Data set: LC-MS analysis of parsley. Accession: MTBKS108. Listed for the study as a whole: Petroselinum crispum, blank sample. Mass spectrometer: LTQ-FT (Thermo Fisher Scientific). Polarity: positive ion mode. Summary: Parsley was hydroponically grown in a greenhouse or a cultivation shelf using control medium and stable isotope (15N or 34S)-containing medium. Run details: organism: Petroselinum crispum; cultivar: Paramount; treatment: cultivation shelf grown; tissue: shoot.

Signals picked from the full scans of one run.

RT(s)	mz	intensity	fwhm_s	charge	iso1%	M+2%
1499	663.2009	4.8e4	12	1	12	-
1499	363.1271	3.6e4	20	1	8	-
1499	725.2493	3.4e4	17	1	15	-
1502	481.1068	4.4e4	36	-	-	-
1502	394.0569	3.9e4	22	1	27	-
1502	680.2271	3.6e4	15	1	16	-
1504	284.0994	2.1e4	13	-	-	-
1504	441.0702	2.0e4	28	1	9	-
1504	609.2266	1.8e4	10	1	17	-
1517	324.2076	1.5e4	39	-	-	-
1526	335.0741	2.2e4	33	-	-	-
1526	400.1465	1.8e4	14	1	11	-
1529	462.1604	7.1e4	11	1	15	-
1529	383.1449	5.1e4	14	1	11	-
1534	416.1760	1.0e5	30	1	12	1
1534	358.2071	6.0e4	11	1	11	-
1534	422.1116	5.1e4	11	1	12	3
1534	351.1052	4.3e4	14	1	9	4
1534	437.1057	2.5e4	28	1	11	4
1540	564.1338	3.2e4	11	-	-	-
1542	418.1344	4.8e4	14	1	11	-
1542	540.1429	3.7e4	31	1	12	6
1553	481.1056	6.9e4	14	1	12	5
1559	358.1710	2.3e4	14	1	8	-
1567	314.1449	9.3e4	18	1	7	-
1567	335.0744	4.3e4	13	1	7	5
1567	593.2303	2.2e4	10	1	16	-
1570	509.1890	5.6e4	23	2	33	-
1570	573.1490	2.8e4	13	1	12	-
1572	394.1717	2.1e4	13	1	16	-
1575	471.6848	8.5e4	15	-	-	-
1575	382.2079	5.7e4	20	1	11	-
1575	674.1737	4.9e4	10	1	15	-
1575	560.2048	4.0e4	13	1	18	-
1575	437.1066	3.7e4	13	1	12	-
1575	403.1375	2.5e4	20	1	10	6
1575	361.6348	2.2e4	30	-	-	-
1575	339.0929	1.5e4	13	-	-	-
1577	568.2638	6.4e4	15	2	39	-
1577	464.2025	5.7e4	15	2	35	-
